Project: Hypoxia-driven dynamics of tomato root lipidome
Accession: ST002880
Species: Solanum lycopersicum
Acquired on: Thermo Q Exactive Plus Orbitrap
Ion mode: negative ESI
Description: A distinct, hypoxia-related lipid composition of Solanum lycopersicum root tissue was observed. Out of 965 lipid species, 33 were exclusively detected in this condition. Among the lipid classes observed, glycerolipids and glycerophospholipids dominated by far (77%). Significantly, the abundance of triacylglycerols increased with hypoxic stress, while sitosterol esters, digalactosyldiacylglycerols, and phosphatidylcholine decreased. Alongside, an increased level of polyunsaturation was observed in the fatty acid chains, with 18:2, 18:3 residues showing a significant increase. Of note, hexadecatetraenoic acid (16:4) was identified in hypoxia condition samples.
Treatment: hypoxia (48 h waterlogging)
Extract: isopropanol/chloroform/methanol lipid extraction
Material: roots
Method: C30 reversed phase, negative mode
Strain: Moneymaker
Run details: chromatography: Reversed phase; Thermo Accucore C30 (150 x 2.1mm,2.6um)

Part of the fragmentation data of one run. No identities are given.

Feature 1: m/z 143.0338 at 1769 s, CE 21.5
m/z: 69.904,78.113,99.924,113.925
INTENSITY: 999,72,97,124

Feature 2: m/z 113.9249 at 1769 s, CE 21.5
m/z: 57.033,59.049,68.994,69.998,97.930,113.925
INTENSITY: 51,54,999,930,41,281

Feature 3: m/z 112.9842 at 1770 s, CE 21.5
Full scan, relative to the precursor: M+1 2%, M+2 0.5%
m/z: 68.994,112.984
INTENSITY: 999,90

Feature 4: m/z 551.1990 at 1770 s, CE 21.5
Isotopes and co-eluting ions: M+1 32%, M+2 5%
m/z: 68.994,112.984
INTENSITY: 119,999

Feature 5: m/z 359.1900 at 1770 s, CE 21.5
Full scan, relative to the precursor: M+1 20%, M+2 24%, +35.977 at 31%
m/z: 112.984,132.931,233.165,295.183
INTENSITY: 596,260,999,710

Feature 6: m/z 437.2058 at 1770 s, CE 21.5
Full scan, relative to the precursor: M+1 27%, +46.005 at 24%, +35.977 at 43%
m/z: 68.994,112.984
INTENSITY: 86,999

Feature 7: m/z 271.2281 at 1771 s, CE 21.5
m/z: 68.994,112.984,271.228
INTENSITY: 56,999,589

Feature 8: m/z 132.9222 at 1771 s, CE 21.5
m/z: 100.932,115.919,116.919,132.922
INTENSITY: 61,999,46,165

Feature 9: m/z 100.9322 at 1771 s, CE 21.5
m/z: 57.033,100.932
INTENSITY: 17,999

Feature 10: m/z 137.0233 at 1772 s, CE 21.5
m/z: 93.033,93.044,108.021,120.137,137.023
INTENSITY: 753,109,161,81,999

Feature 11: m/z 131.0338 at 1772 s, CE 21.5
m/z: 85.064,87.044,99.924,113.925,131.034
INTENSITY: 443,999,203,687,352

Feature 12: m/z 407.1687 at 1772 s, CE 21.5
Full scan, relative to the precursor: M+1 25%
m/z: 58.429,68.994,69.798,82.509,86.424,97.264,112.984,129.438,134.778,144.229,186.480,201.000,211.679
INTENSITY: 44,90,549,39,38,44,999,39,42,44,42,43,51

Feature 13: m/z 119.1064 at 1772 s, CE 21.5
m/z: 61.987,95.045,100.925,101.922
INTENSITY: 999,332,961,685

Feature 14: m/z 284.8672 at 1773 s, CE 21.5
m/z: 112.984,158.889,252.877,284.868
INTENSITY: 66,126,999,37

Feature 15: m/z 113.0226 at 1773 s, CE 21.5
m/z: 68.994
INTENSITY: 999

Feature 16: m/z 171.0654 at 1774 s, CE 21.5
m/z: 68.994,69.969,74.960,76.956,83.048,92.068,102.956,109.065,112.984,127.075,127.112,171.065
INTENSITY: 141,777,273,475,74,87,69,97,996,999,88,448

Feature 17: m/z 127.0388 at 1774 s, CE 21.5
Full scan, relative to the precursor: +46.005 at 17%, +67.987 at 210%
m/z: 70.998,83.049,127.039
INTENSITY: 999,591,509

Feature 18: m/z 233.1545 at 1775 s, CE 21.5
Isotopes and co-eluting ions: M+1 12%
m/z: 83.049,112.984,114.018,116.919,120.081,137.003,138.999,145.921,157.885,158.930,159.065,159.893,188.942,189.941,200.866,200.939,201.865,201.940,233.152
INTENSITY: 14,82,10,15,18,19,252,10,14,10,20,21,74,13,52,65,31,67,999

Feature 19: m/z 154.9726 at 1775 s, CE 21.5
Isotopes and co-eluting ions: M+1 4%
m/z: 58.990,60.986,68.994,112.984
INTENSITY: 108,258,160,999

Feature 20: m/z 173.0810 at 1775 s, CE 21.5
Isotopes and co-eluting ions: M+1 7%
m/z: 57.033,59.012,68.994,71.083,72.991,76.958,78.953,99.925,111.080,112.984,115.919,127.112,128.881,129.054,129.091,129.878,141.996,148.025,173.081
INTENSITY: 23,43,25,122,22,67,29,41,551,103,36,43,37,43,66,61,23,25,999

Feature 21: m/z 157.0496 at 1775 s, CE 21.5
m/z: 89.023,98.938,99.924,113.059,113.925,114.933,157.050
INTENSITY: 200,424,42,361,999,35,168

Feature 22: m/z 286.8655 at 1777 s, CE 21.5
m/z: 112.984,160.888,254.875,255.877,286.866
INTENSITY: 134,114,999,46,35

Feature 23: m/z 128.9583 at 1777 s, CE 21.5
m/z: 69.991,85.028,99.924
INTENSITY: 270,999,270

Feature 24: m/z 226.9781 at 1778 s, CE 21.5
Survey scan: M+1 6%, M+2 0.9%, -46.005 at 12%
m/z: 68.994,112.984
INTENSITY: 76,999

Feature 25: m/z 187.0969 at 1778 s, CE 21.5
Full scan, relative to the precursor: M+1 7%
m/z: 59.012,99.924,115.919,116.927,125.060,125.096,126.099,141.128,142.897,143.070,143.898,144.922,158.892,159.893,169.086,187.097
INTENSITY: 16,36,44,23,14,452,20,16,54,24,80,14,101,131,19,999

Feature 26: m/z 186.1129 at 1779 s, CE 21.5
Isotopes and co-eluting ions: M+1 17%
m/z: 125.096,138.958,139.888,142.897,143.070,158.880,158.892,186.113
INTENSITY: 511,20,19,84,21,25,141,999

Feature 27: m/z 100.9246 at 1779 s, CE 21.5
m/z: 57.033,100.925
INTENSITY: 44,999

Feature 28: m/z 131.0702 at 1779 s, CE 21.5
m/z: 85.064,87.044,99.924,111.965,113.023,113.925,131.070
INTENSITY: 395,999,202,130,105,452,819

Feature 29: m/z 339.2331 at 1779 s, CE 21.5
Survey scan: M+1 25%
m/z: 163.112,339.233
INTENSITY: 34,999

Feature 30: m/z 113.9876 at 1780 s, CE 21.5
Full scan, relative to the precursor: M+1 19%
m/z: 59.049,68.994,69.998,70.888,113.988
INTENSITY: 57,999,833,71,191

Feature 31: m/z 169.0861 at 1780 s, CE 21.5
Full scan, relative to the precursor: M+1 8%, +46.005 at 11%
m/z: 71.049,83.049,97.064,123.080,125.059,125.096,132.867,134.864,134.893,169.086
INTENSITY: 104,32,42,30,86,999,30,87,53,463

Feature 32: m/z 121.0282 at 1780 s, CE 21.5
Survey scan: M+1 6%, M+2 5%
m/z: 61.987,89.989,94.029,121.028
INTENSITY: 21,17,21,999

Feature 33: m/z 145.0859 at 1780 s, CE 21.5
m/z: 83.049,99.080,99.924,100.932,101.059,101.932,102.033,115.919,116.919,145.086
INTENSITY: 170,153,88,436,244,59,40,999,122,220

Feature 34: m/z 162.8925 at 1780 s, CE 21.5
m/z: 68.998,118.991,119.049,162.893
INTENSITY: 567,86,60,999

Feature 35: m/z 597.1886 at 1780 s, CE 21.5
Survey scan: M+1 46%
m/z: 64.995,70.927,70.931,70.934,100.932,112.984,115.919,158.974,184.180,309.901,326.142,505.501
INTENSITY: 33,66,171,51,160,154,423,999,43,77,40,44

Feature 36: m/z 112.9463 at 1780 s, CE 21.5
m/z: 68.994
INTENSITY: 999

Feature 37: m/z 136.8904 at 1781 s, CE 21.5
m/z: 59.973,93.033,93.045,108.021,113.106,136.891
INTENSITY: 32,451,97,45,35,999

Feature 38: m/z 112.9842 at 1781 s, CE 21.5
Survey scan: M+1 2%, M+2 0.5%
m/z: 68.994,112.984
INTENSITY: 999,94

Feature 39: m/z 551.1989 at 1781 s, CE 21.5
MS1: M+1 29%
m/z: 68.994,112.984
INTENSITY: 124,999

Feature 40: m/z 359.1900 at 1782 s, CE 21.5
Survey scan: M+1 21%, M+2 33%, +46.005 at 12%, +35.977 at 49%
m/z: 69.901,69.905,75.889,100.998,112.984,233.165,273.949,295.184,335.190
INTENSITY: 318,999,101,106,290,582,106,167,113
